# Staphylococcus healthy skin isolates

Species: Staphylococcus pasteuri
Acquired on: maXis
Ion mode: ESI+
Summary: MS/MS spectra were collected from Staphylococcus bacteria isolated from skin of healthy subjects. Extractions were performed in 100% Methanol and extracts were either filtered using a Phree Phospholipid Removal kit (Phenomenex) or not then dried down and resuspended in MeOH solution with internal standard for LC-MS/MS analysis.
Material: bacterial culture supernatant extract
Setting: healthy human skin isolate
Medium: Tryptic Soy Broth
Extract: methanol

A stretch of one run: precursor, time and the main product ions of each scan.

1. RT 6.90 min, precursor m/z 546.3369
strong (>30%): 487.297 375.171 263.047 319.109
medium (5-30%): 488.301 431.241 376.178 489.303 509.294 242.190 172.113 228.139 235.085 120.083
weak (<5%): 104.056 223.126 487.196 187.089

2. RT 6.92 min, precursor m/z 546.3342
strong (>30%): 487.298 375.172 431.222
medium (5-30%): 319.107 263.090 488.296 264.091 263.039 129.103 432.243 355.269 320.081 86.096 376.173 401.204 235.091 300.157 488.195

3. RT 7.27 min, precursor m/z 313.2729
strong (>30%): 313.268 110.017
medium (5-30%): 95.083 295.134 239.249 301.251 311.183 258.251 255.053

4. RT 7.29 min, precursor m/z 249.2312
strong (>30%): 249.233
medium (5-30%): 115.115 123.090

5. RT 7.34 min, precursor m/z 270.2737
strong (>30%): 228.232 109.059 212.146 158.110 244.176
medium (5-30%): 229.220 229.880 213.917

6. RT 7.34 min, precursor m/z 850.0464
strong (>30%): 808.008
medium (5-30%): 807.946 563.965 810.006 339.930 809.009 233.174 383.946 411.919 609.270 808.908 232.056 246.924 353.276 244.923 359.944 675.969 790.957

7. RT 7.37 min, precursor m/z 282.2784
strong (>30%): 263.240 265.250 247.238 170.157 248.242 80.946 173.131 255.204 263.020 265.210 245.224

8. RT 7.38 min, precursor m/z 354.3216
strong (>30%): 331.300 235.202 95.086
medium (5-30%): 337.322 331.265 189.173 276.241 263.237 299.026 311.300 155.110 131.049 264.266 97.068 314.290 313.287 332.301 164.936

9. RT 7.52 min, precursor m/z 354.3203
strong (>30%): 331.301 354.319
medium (5-30%): 98.055 302.251 84.086 225.180 313.293 329.287 331.269 336.304 285.250 332.289 131.082 96.919 336.344 333.304 347.142 167.145

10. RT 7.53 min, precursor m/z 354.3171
strong (>30%): 331.302 354.317 332.306
medium (5-30%): 151.136 154.082 247.239 331.266 135.083 222.197 352.277 333.306 313.294

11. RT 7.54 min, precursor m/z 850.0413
strong (>30%): 807.988
medium (5-30%): 551.491 471.966 808.983 367.198 245.930 808.907 807.923 247.180 544.963 451.952 593.535 273.934 359.959 305.075 523.217 242.848 635.974

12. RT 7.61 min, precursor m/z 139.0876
strong (>30%): 139.085
medium (5-30%): 120.042 109.076

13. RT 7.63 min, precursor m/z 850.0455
strong (>30%): 808.011 675.969 543.926 809.006
medium (5-30%): 543.971 525.176 191.053 318.160 228.900 290.137 563.783 434.756 249.900 451.947 250.912 320.236 678.995 236.964

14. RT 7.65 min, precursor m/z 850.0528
strong (>30%): 808.000 809.004
medium (5-30%): 655.979 342.927 676.010 332.226 583.971 299.934 359.931 175.982 656.989 676.960 289.922 248.917 671.415 807.499 233.909 461.013

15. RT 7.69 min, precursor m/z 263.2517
strong (>30%): 263.254
medium (5-30%): 123.092

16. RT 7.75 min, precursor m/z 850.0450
strong (>30%): 808.000 850.054
medium (5-30%): 809.005 675.982 451.954 807.882 227.926 497.916 581.970 493.289 586.938 695.851 808.940 563.899 443.179 523.960 413.941 299.929

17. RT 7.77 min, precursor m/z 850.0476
strong (>30%): 807.999 850.046
medium (5-30%): 809.011 432.964 675.987 359.949 327.237 228.909 267.988 279.023 635.885 340.904 608.964 255.923 808.941 459.320 765.965 174.988

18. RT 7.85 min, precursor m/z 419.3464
strong (>30%): 341.309 267.273 341.277 285.259 359.308
medium (5-30%): 359.276 342.306 83.088 111.104 75.040 137.135 215.175 267.236 268.256 286.277 250.256 360.311 360.285

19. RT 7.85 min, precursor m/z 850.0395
strong (>30%): 808.010 850.046
medium (5-30%): 675.984 676.011 583.962 317.945 808.996 515.236 807.884 227.923 655.954 520.964 747.968 359.917 186.134 807.829
weak (<5%): 185.008 566.944

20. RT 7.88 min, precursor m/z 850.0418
strong (>30%): 808.007
medium (5-30%): 808.998 675.988 807.833 338.905 808.942 317.927 225.930 319.915 563.975 635.965 319.137 359.943 247.939 381.292 431.870 169.099 543.921

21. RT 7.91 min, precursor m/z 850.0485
strong (>30%): 807.982 850.048 809.007
medium (5-30%): 675.987 807.845 245.942 655.965 368.977 228.896 267.919 563.950 227.923 452.876 251.126 299.916 402.956 258.962 807.920

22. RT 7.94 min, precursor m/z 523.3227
strong (>30%): 523.328
medium (5-30%): 381.289 365.258 181.053 327.988 273.135 463.280 159.065 162.908 518.832
weak (<5%): 382.323 101.041 181.024 485.373 383.274 474.197 521.452 519.104

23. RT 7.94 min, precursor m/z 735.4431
strong (>30%): 735.443 381.299
medium (5-30%): 219.169 733.419 359.976 602.315 369.174 366.018 472.174
weak (<5%): 603.315 381.236 378.931 358.872 379.224 195.007 691.396 381.193 428.194

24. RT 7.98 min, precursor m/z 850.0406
strong (>30%): 808.002 850.044
medium (5-30%): 243.948 675.995 317.933 635.972 451.956 495.956 489.987 339.949 229.062 471.247 693.951 655.985 207.100 232.054 382.291 317.908

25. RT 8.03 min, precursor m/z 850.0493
strong (>30%): 808.014 850.052
medium (5-30%): 563.964 695.985 809.037 250.915 462.988 807.761 808.985 317.930 675.983 451.958 563.915 225.926 357.945 252.975 431.938 554.016

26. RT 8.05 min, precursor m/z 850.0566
strong (>30%): 808.000 850.056
medium (5-30%): 809.008 675.971 564.005 741.444 319.932 471.964 679.477 297.939 227.927 291.910 292.889 336.928 696.976 167.109 175.966 364.953

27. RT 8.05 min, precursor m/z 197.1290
strong (>30%): 197.131
medium (5-30%): 100.074 169.131
weak (<5%): 190.986 149.958 181.094 141.139

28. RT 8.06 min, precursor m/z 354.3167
strong (>30%): 354.322 331.300
medium (5-30%): 95.014 95.087 349.314 301.263 77.005 352.261 295.294 313.292 121.062 331.237 261.122 267.256 332.299

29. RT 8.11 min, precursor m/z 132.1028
strong (>30%): 132.104
medium (5-30%): 86.097

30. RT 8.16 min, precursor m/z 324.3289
strong (>30%): 324.328
medium (5-30%): 97.061 180.012 269.136 197.130 289.261 289.293 219.208 307.293 83.065 125.134 223.205 254.251 237.105 155.813 170.149 268.251 200.850

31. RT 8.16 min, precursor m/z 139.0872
strong (>30%): 139.087
medium (5-30%): 138.096

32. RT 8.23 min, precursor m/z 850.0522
strong (>30%): 808.003 850.051
medium (5-30%): 675.987 808.989 675.956 319.943 451.940 431.965 291.218 563.929 309.206 328.970 276.987 471.963 256.938 359.954 173.997 655.927

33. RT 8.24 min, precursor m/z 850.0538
strong (>30%): 808.003 850.057
medium (5-30%): 807.894 809.016 451.954 675.968 319.951 808.964 429.932 441.979 187.035 411.938 552.489 655.936 807.679 80.943 564.788 695.957

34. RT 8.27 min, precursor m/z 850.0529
strong (>30%): 807.988 850.043
medium (5-30%): 675.985 431.949 808.989 299.914 381.298 391.926 417.122 452.743 250.889 318.085 415.160 559.516 810.028 418.787 807.883 297.935

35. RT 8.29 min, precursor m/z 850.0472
strong (>30%): 808.003 850.051
medium (5-30%): 675.975 370.958 563.958 808.990 246.913 204.177 583.950 323.180 246.947 579.524 227.925 276.970 411.931 409.983 451.952 328.972

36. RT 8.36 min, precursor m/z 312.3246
strong (>30%): 312.321
medium (5-30%): 107.051 226.076 310.327 181.119
weak (<5%): 197.088

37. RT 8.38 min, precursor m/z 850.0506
strong (>30%): 808.004 807.851 809.004 675.959
medium (5-30%): 451.960 808.922 452.955 290.827 178.898 523.949 179.169 808.306 234.968 320.923 175.992 306.790 472.949 227.920

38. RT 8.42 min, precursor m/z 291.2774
strong (>30%): 291.278
medium (5-30%): 123.088 289.165

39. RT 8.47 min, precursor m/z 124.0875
strong (>30%): 124.087
medium (5-30%): 105.936

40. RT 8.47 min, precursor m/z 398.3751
strong (>30%): 338.346
medium (5-30%): 321.315 339.347 93.071 136.124 299.165 111.120 167.145 97.061 193.186 196.101 208.910 168.045 338.262 184.173 319.338 339.301 265.260

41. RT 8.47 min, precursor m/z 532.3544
strong (>30%): 473.320 361.185 249.071
medium (5-30%): 97.086 474.333 417.259 305.128 473.274 361.332 254.829 474.240 362.791 303.123 334.990 229.159 473.206 495.297 419.201

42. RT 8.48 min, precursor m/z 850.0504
strong (>30%): 808.004
medium (5-30%): 809.000 850.062 675.995 348.980 677.000 190.896 440.972 323.054 675.945 451.936 655.975 655.929 339.927 683.071 357.951 291.942 320.909

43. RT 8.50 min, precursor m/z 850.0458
strong (>30%): 808.002 850.042
medium (5-30%): 675.984 451.958 655.945 282.923 471.222 299.917 809.010 679.442 255.945 340.933 563.967 269.008 287.992 772.168 755.252 235.984

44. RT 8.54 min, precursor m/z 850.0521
strong (>30%): 808.005
medium (5-30%): 808.998 850.044 807.899 563.969 675.981 807.836 235.981 248.915 245.943 155.978 431.949 301.775 676.933 370.983 382.301 584.960 657.005

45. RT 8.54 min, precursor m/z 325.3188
strong (>30%): 284.296 285.296
medium (5-30%): 284.238 218.213 307.293 237.091 286.308 266.277 173.134
weak (<5%): 265.195 279.216

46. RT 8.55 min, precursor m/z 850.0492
strong (>30%): 808.008 850.049
medium (5-30%): 809.022 328.963 807.909 810.010 676.972 808.975 332.981 767.453 359.948 634.798 249.901 544.949 807.834 686.430 847.571 470.955

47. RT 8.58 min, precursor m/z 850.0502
strong (>30%): 808.007 807.943 809.000
medium (5-30%): 850.053 675.992 563.966 543.975 227.930 705.495 317.929 359.954 299.866 810.010 275.955 257.194 338.933 847.029 263.969

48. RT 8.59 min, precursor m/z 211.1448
strong (>30%): 211.147
medium (5-30%): 86.088
weak (<5%): 98.040 97.065 114.090 183.144

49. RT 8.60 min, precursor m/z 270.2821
strong (>30%): 270.278
medium (5-30%): 251.209 212.144 83.046

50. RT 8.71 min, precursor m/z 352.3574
strong (>30%): 352.357
medium (5-30%): 100.078 167.147 165.172 209.192 111.080 149.130 193.193 336.351 114.076 268.242 123.118 222.048 335.335 135.116 111.069 335.307 295.304

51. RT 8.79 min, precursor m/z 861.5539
strong (>30%): 415.175 259.173 749.424 527.288 471.240 528.301 693.369 163.109 694.352 637.298 750.440 416.186
medium (5-30%): 693.330 695.363 164.112 260.180 638.301 731.414

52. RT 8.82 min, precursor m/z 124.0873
strong (>30%): 124.088
medium (5-30%): 123.093
weak (<5%): 123.968 124.221

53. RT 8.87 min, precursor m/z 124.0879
strong (>30%): 124.087
medium (5-30%): 123.092 123.966
weak (<5%): 124.050

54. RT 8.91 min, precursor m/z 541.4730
strong (>30%): 285.242 313.273 523.476 314.276 299.252
medium (5-30%): 539.503 524.483 228.021 499.271 138.132 282.287 523.529 313.226 300.270 525.493 314.211 485.473 539.544

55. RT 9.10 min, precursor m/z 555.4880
strong (>30%): 299.260 313.274 537.489
medium (5-30%): 300.257 95.083 538.498 314.254 314.284 539.511 552.507 341.306 313.201 283.062 109.102 539.480 175.129 243.238 239.235

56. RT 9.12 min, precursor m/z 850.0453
strong (>30%): 808.009 850.049
medium (5-30%): 675.985 807.919 563.976 809.003 451.934 308.209 319.898 462.009 635.955 495.295 543.982 226.992 328.973 375.161 759.431 319.941

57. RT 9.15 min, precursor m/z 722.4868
strong (>30%): 663.452
medium (5-30%): 551.328 664.465 495.251 439.204 607.390 496.278 440.200 383.124 685.419 608.388 551.501 384.156 552.317 664.389 327.064 307.113 190.903

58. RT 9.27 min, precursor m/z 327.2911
strong (>30%): 327.290
medium (5-30%): 233.902 309.210 325.236 97.093 269.138 235.235 153.094 237.110 124.083 82.947

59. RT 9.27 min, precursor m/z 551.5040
strong (>30%): 551.500
medium (5-30%): 123.117 299.356 382.307 110.106 207.213 149.088 533.505 211.123
weak (<5%): 490.342 139.155 549.403 513.447 549.474 401.839

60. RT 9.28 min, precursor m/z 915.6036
strong (>30%): 915.599
medium (5-30%): 645.344 673.377
weak (<5%): 405.132 327.289 646.350 300.255 299.258 674.380 347.096 552.508 647.351 328.297 911.647 570.512 912.644 551.476 365.096

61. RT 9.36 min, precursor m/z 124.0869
strong (>30%): 124.088
medium (5-30%): 124.063 123.090 123.964
weak (<5%): 124.030

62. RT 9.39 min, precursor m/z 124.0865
strong (>30%): 124.086
medium (5-30%): 124.040 123.089

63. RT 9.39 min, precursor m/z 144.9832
strong (>30%): 144.980 121.966
medium (5-30%): 131.956 122.966

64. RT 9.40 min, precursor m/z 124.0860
strong (>30%): 124.086
medium (5-30%): 124.065
weak (<5%): 123.072 123.094

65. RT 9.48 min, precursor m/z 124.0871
strong (>30%): 124.085
medium (5-30%): 115.952

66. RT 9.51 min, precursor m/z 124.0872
strong (>30%): 124.088
medium (5-30%): 123.092 124.059

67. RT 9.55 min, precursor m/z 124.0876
strong (>30%): 124.087
medium (5-30%): 124.056

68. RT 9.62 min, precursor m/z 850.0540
strong (>30%): 808.005
medium (5-30%): 675.979 563.968 790.386 260.047 810.000 231.908 327.978 349.103 808.989 149.040 319.944 359.006 304.931 321.913 339.940 594.026 696.005

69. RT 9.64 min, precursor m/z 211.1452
strong (>30%): 194.120 154.077 184.157 98.016 164.997 183.153 184.119

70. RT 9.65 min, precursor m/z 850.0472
strong (>30%): 808.010 850.056 807.960
medium (5-30%): 675.972 279.944 808.999 226.024 452.939 471.945 543.966 655.989 446.127 250.918 815.205 337.939 541.978 695.863 807.476

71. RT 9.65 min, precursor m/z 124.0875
strong (>30%): 124.089
medium (5-30%): 124.066 123.961
weak (<5%): 124.237 124.407

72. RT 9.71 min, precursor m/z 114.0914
strong (>30%): 114.090
medium (5-30%): 114.069

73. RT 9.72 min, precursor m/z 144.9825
strong (>30%): 144.981 121.965
medium (5-30%): 98.058 131.965 121.926
weak (<5%): 122.018

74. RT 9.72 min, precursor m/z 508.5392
strong (>30%): 256.260 284.302 280.292 292.072 190.905 265.211 467.049 492.495 316.311 200.210 331.294 336.292 353.292 461.975 293.291 493.457 411.394 506.985
